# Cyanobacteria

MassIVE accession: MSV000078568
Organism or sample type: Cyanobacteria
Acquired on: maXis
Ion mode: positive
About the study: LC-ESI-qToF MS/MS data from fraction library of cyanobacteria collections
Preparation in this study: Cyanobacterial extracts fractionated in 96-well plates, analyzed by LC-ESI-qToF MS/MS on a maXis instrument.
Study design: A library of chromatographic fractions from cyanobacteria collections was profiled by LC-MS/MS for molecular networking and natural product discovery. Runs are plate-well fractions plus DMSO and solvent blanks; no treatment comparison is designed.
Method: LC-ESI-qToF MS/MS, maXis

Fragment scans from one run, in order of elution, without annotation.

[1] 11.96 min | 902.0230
227.061 (34), 494.815 (17), 539.502 (100), 540.509 (25), 575.543 (18), 581.561 (21), 593.557 (30), 623.593 (19), 833.069 (21), 899.972 (25)

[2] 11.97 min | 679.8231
375.432 (29), 455.437 (100), 456.440 (18), 567.619 (27), 568.620 (8), 613.777 (42), 614.779 (13), 676.872 (6), 677.765 (5), 677.805 (5)

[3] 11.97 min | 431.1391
159.041 (20), 227.061 (100), 228.073 (7), 295.092 (6), 367.389 (6), 374.440 (6), 428.452 (6), 429.388 (7), 429.458 (8), 429.498 (14)

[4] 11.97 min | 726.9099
119.142 (72), 133.132 (46), 500.483 (36), 611.675 (38), 681.805 (96), 682.815 (41), 685.768 (45), 686.749 (34), 723.847 (100), 724.848 (99)

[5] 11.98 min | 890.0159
227.058 (26), 533.512 (27), 534.515 (47), 592.556 (56), 593.559 (100), 594.566 (51), 595.579 (21), 685.796 (30), 886.981 (60), 888.000 (88)

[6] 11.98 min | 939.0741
227.059 (18), 494.801 (25), 503.486 (17), 537.483 (100), 538.492 (29), 613.539 (37), 659.603 (29), 935.028 (32), 936.036 (47), 937.024 (17)

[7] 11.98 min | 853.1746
291.334 (33), 377.444 (36), 447.490 (28), 449.508 (58), 561.732 (30), 571.747 (44), 573.689 (36), 643.802 (42), 755.946 (100), 840.083 (29)

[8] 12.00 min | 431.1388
121.159 (8), 133.146 (9), 159.039 (14), 198.085 (9), 227.062 (100), 259.213 (11), 297.252 (9), 428.448 (16), 428.930 (8), 429.527 (44)

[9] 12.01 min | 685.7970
147.184 (8), 205.257 (8), 227.282 (9), 266.084 (8), 566.849 (8), 597.632 (9), 626.227 (9), 682.701 (11), 683.766 (100), 683.909 (14)

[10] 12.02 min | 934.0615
487.444 (22), 537.485 (100), 538.488 (47), 605.575 (24), 613.544 (89), 614.538 (27), 636.603 (35), 637.608 (23), 659.601 (66), 667.642 (22)

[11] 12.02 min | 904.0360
227.062 (73), 363.105 (46), 539.500 (92), 540.506 (41), 581.557 (100), 582.557 (43), 607.549 (45), 625.562 (58), 626.573 (54), 901.976 (59)

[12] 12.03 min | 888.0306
533.510 (54), 534.510 (35), 578.538 (13), 592.551 (39), 593.559 (100), 594.565 (54), 883.962 (31), 884.974 (38), 885.131 (16), 885.978 (60)

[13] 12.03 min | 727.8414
182.165 (13), 207.203 (10), 227.055 (12), 420.481 (9), 523.731 (9), 657.683 (15), 685.769 (100), 686.768 (51), 687.778 (24), 725.920 (12)

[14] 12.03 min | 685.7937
159.042 (15), 217.023 (7), 218.109 (7), 227.059 (7), 293.353 (7), 487.179 (8), 510.189 (10), 677.013 (9), 683.768 (100), 683.847 (15)

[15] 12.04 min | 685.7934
227.057 (16), 241.276 (9), 415.398 (8), 525.544 (9), 616.860 (8), 622.749 (8), 656.508 (9), 665.776 (11), 683.763 (100), 683.934 (12)

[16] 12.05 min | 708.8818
439.411 (33), 495.503 (100), 496.510 (41), 551.589 (36), 552.598 (15), 607.679 (16), 663.771 (39), 664.771 (43), 665.792 (15), 705.859 (16)

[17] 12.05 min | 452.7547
159.038 (100), 184.976 (80), 187.164 (78), 249.201 (87), 315.311 (98), 321.024 (76), 413.470 (87), 435.436 (89), 449.387 (82), 450.518 (78)

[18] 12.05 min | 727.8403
214.237 (2), 657.676 (2), 685.765 (100), 686.769 (47), 687.105 (2), 687.774 (14), 687.871 (3), 688.781 (4), 724.864 (3), 725.861 (2)

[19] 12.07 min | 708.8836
439.309 (23), 495.385 (100), 496.391 (47), 551.461 (41), 552.466 (23), 607.538 (17), 608.541 (7), 663.615 (56), 664.617 (32), 665.620 (10)

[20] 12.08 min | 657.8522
159.010 (44), 282.351 (48), 293.289 (63), 307.165 (47), 456.941 (49), 527.125 (49), 613.625 (45), 654.605 (50), 655.530 (59), 655.675 (100)

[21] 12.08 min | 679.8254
375.340 (20), 383.233 (17), 439.308 (31), 455.326 (46), 495.388 (58), 496.391 (42), 551.464 (31), 663.616 (100), 664.619 (66), 677.693 (26)

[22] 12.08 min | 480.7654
130.021 (47), 209.002 (37), 228.290 (35), 414.342 (36), 441.402 (100), 442.418 (65), 449.389 (36), 450.427 (45), 478.347 (70), 478.420 (43)

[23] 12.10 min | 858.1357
253.066 (51), 375.250 (57), 377.267 (62), 449.289 (75), 545.383 (68), 573.413 (79), 643.492 (100), 644.491 (59), 755.578 (79), 756.582 (71)

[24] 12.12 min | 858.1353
377.353 (64), 449.397 (100), 459.458 (69), 559.528 (87), 571.604 (74), 630.638 (57), 644.650 (85), 657.668 (63), 755.765 (66), 839.880 (73)

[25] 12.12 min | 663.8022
311.364 (13), 383.230 (21), 439.307 (56), 440.311 (40), 495.384 (100), 496.392 (31), 551.457 (24), 552.469 (18), 607.536 (20), 608.538 (16)

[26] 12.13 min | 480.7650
169.109 (38), 256.324 (93), 259.184 (31), 298.374 (36), 312.098 (31), 373.326 (32), 441.406 (100), 442.415 (40), 477.507 (49), 478.397 (32)

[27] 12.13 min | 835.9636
173.119 (100), 174.122 (7), 176.188 (8), 227.003 (45), 291.261 (6), 363.016 (6), 567.016 (9), 584.497 (6), 703.035 (13), 771.033 (5)

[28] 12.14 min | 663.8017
227.062 (19), 363.104 (26), 383.329 (21), 439.416 (43), 440.420 (18), 495.506 (100), 496.510 (29), 551.600 (23), 607.686 (45), 608.688 (27)

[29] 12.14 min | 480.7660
159.039 (46), 193.220 (52), 243.242 (60), 301.319 (47), 303.371 (55), 341.016 (48), 388.921 (45), 419.434 (45), 441.507 (100), 442.514 (45)

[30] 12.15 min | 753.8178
94.110 (11), 201.051 (6), 227.060 (9), 259.268 (6), 683.762 (10), 684.759 (7), 685.771 (100), 686.771 (31), 687.775 (11), 751.832 (8)

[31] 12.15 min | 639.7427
159.043 (41), 227.058 (53), 259.268 (41), 279.328 (63), 280.348 (38), 431.122 (60), 503.243 (39), 553.577 (56), 569.591 (47), 637.818 (100)

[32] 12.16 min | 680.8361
439.417 (38), 440.426 (7), 495.506 (75), 496.506 (23), 551.593 (32), 552.599 (12), 607.690 (14), 663.776 (100), 664.780 (34), 665.785 (14)

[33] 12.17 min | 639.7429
155.145 (16), 279.325 (34), 441.514 (24), 442.518 (16), 499.152 (24), 520.845 (17), 570.587 (18), 592.592 (17), 608.188 (17), 637.812 (100)

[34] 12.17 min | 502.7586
213.173 (22), 227.063 (29), 228.061 (30), 229.068 (21), 267.093 (23), 399.450 (22), 437.449 (100), 438.504 (20), 460.429 (21), 500.764 (31)

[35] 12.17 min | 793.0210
136.177 (100), 227.056 (16), 266.094 (24), 301.329 (15), 305.680 (14), 515.494 (42), 537.492 (32), 538.492 (18), 686.781 (14), 727.823 (18)

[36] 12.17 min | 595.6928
227.060 (44), 279.327 (38), 295.087 (31), 363.098 (100), 391.330 (33), 550.859 (31), 575.902 (31), 578.791 (30), 593.687 (36), 593.796 (48)

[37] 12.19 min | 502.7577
130.106 (47), 135.076 (53), 175.158 (47), 227.063 (100), 228.066 (46), 371.339 (44), 437.448 (94), 438.442 (57), 457.491 (62), 500.748 (94)

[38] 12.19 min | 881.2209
159.040 (13), 194.179 (6), 215.228 (9), 217.209 (100), 218.209 (17), 431.111 (7), 533.513 (11), 593.558 (19), 594.564 (12), 879.043 (9)

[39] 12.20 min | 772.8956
108.132 (37), 159.039 (25), 227.059 (100), 363.101 (27), 431.121 (37), 499.138 (35), 567.164 (26), 635.179 (18), 769.822 (11), 770.543 (11)

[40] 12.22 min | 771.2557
108.132 (76), 159.037 (34), 227.061 (100), 228.063 (14), 363.100 (18), 431.120 (36), 499.139 (40), 567.162 (18), 635.184 (19), 767.922 (20)

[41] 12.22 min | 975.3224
266.087 (15), 363.098 (30), 431.125 (40), 432.132 (16), 494.802 (100), 495.807 (50), 496.814 (14), 499.137 (15), 839.238 (21), 973.128 (14)

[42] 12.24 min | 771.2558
159.038 (36), 227.060 (100), 228.068 (20), 363.100 (40), 431.119 (72), 499.139 (72), 567.171 (51), 635.184 (25), 703.206 (24), 768.934 (23)

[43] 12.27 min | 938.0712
537.484 (100), 538.486 (30), 605.560 (18), 613.537 (60), 614.542 (20), 655.602 (24), 659.603 (31), 660.609 (20), 935.025 (21), 936.030 (18)

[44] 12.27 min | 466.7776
139.175 (73), 167.119 (93), 266.092 (100), 267.107 (80), 273.273 (75), 341.326 (82), 360.387 (75), 363.112 (72), 427.483 (72), 463.518 (77)

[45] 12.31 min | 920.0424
227.058 (20), 531.497 (20), 532.494 (17), 591.541 (51), 592.541 (18), 593.549 (16), 677.626 (17), 855.952 (22), 858.099 (23), 918.016 (100)

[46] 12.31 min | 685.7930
227.058 (18), 264.286 (8), 271.208 (14), 305.330 (10), 311.116 (8), 343.381 (10), 621.776 (13), 666.175 (9), 683.764 (100), 683.854 (12)

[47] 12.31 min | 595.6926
159.043 (34), 251.281 (34), 259.208 (23), 279.326 (100), 428.944 (22), 492.790 (21), 525.542 (30), 526.548 (28), 593.666 (27), 593.759 (53)

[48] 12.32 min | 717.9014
159.037 (100), 175.176 (56), 227.059 (92), 363.102 (80), 448.126 (86), 499.149 (57), 686.947 (56), 687.234 (56), 701.933 (92), 715.769 (77)

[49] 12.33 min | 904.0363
460.445 (28), 492.486 (40), 505.465 (17), 519.488 (35), 520.495 (100), 521.502 (38), 606.576 (50), 607.575 (29), 635.590 (25), 886.985 (18)

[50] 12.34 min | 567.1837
159.037 (56), 227.060 (84), 266.088 (30), 295.078 (21), 363.100 (100), 364.100 (41), 365.106 (21), 431.118 (80), 510.798 (20), 565.625 (18)

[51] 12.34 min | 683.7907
215.190 (50), 222.200 (47), 227.062 (90), 431.126 (54), 499.162 (47), 613.634 (100), 615.638 (51), 667.778 (46), 680.851 (91), 681.839 (56)

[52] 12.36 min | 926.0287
227.060 (46), 494.804 (92), 527.454 (45), 528.462 (37), 542.485 (72), 553.487 (63), 554.494 (46), 858.094 (100), 859.103 (46), 907.959 (54)

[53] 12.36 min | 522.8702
212.066 (44), 227.062 (56), 252.998 (47), 287.282 (44), 321.011 (35), 447.288 (39), 455.558 (34), 480.741 (65), 481.731 (35), 520.825 (100)

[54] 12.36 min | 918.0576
227.060 (69), 495.806 (38), 515.487 (32), 531.484 (54), 577.552 (36), 591.538 (100), 593.552 (36), 855.950 (41), 856.943 (37), 901.978 (30)

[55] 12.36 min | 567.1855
159.039 (62), 227.060 (100), 232.243 (13), 295.079 (29), 363.100 (86), 431.117 (58), 520.834 (15), 548.585 (14), 564.985 (14), 565.613 (22)

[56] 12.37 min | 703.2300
159.039 (41), 227.058 (92), 228.069 (20), 363.101 (29), 431.121 (100), 432.121 (29), 567.158 (19), 699.872 (26), 699.927 (35), 700.930 (28)

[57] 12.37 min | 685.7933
68.889 (8), 169.160 (8), 170.176 (8), 198.070 (8), 227.060 (7), 237.207 (7), 303.292 (8), 682.692 (7), 683.760 (100), 683.841 (9)

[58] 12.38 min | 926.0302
227.004 (80), 494.683 (52), 527.330 (52), 539.365 (49), 542.359 (100), 553.357 (86), 555.366 (66), 857.891 (87), 858.893 (60), 907.754 (46)

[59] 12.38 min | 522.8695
223.115 (85), 229.006 (67), 310.210 (65), 330.925 (65), 441.414 (68), 455.422 (77), 474.508 (70), 520.442 (86), 520.700 (100), 521.339 (70)

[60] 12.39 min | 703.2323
159.003 (31), 227.006 (100), 363.015 (22), 431.018 (88), 499.015 (37), 567.026 (27), 699.705 (28), 700.756 (26), 701.576 (16), 701.712 (25)

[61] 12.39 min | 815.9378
150.162 (33), 227.007 (25), 475.037 (24), 494.683 (19), 534.389 (30), 535.401 (100), 536.396 (72), 676.450 (20), 813.655 (25), 813.761 (86)

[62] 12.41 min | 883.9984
227.006 (22), 533.383 (53), 534.390 (21), 592.409 (47), 593.418 (100), 594.418 (59), 595.425 (17), 815.714 (15), 880.971 (16), 881.994 (32)

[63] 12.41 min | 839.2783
159.000 (15), 227.005 (100), 228.006 (11), 289.247 (11), 348.331 (15), 363.004 (13), 431.017 (36), 567.031 (31), 703.028 (32), 771.679 (16)

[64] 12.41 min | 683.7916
159.001 (55), 227.005 (100), 335.899 (50), 346.014 (47), 431.021 (49), 463.430 (49), 613.496 (65), 619.682 (51), 680.669 (50), 681.662 (76)

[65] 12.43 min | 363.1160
130.050 (7), 159.039 (31), 225.234 (6), 227.061 (100), 237.103 (10), 361.323 (12), 361.372 (5), 361.406 (13)

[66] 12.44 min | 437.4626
120.147 (40), 287.196 (49), 301.083 (52), 301.321 (49), 302.327 (45), 369.360 (58), 375.452 (60), 434.497 (72), 435.416 (48), 435.501 (100)

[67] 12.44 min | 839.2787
159.038 (11), 227.060 (100), 305.321 (13), 363.101 (23), 431.119 (31), 499.139 (16), 567.166 (36), 585.739 (13), 635.180 (20), 703.205 (49)

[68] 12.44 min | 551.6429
187.148 (52), 227.063 (54), 307.037 (49), 381.238 (55), 465.463 (70), 481.493 (78), 482.499 (83), 486.033 (52), 517.515 (48), 549.707 (100)

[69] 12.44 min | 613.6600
187.233 (65), 217.201 (60), 227.060 (65), 270.990 (62), 306.358 (91), 481.511 (60), 530.622 (69), 589.679 (60), 611.629 (100), 611.663 (60)

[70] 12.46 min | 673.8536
109.126 (37), 130.020 (45), 159.001 (100), 198.019 (40), 207.159 (39), 227.003 (47), 266.026 (76), 431.024 (56), 470.027 (46), 671.563 (57)

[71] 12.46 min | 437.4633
122.126 (45), 159.000 (52), 168.078 (52), 184.929 (46), 227.002 (56), 283.185 (58), 301.242 (50), 371.259 (92), 434.396 (100), 435.319 (52)

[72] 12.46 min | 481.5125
159.005 (45), 171.097 (45), 213.142 (50), 227.003 (73), 289.251 (41), 317.235 (41), 326.952 (49), 441.404 (100), 444.417 (48), 479.480 (42)

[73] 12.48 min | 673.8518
226.949 (100), 265.959 (55), 362.929 (41), 401.937 (60), 430.907 (35), 469.925 (39), 547.363 (39), 671.402 (58), 671.512 (40), 671.559 (38)

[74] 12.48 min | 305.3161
113.059 (83), 303.098 (85), 303.137 (100)

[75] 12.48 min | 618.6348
315.056 (47), 317.053 (32), 333.064 (100), 335.062 (41), 521.219 (65), 522.221 (27), 523.221 (45), 577.287 (85), 578.289 (41), 579.280 (44)

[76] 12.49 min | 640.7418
126.068 (53), 232.987 (61), 253.225 (53), 282.320 (51), 303.889 (49), 311.288 (53), 329.244 (47), 362.935 (92), 569.320 (100), 570.301 (61)

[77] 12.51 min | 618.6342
315.056 (59), 317.055 (36), 333.067 (55), 335.064 (33), 521.223 (53), 523.225 (30), 562.251 (28), 577.285 (100), 578.289 (39), 579.289 (31)

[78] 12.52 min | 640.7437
158.962 (29), 221.967 (29), 226.950 (48), 232.979 (48), 242.922 (31), 283.261 (43), 311.289 (28), 569.310 (36), 570.314 (100), 637.361 (42)
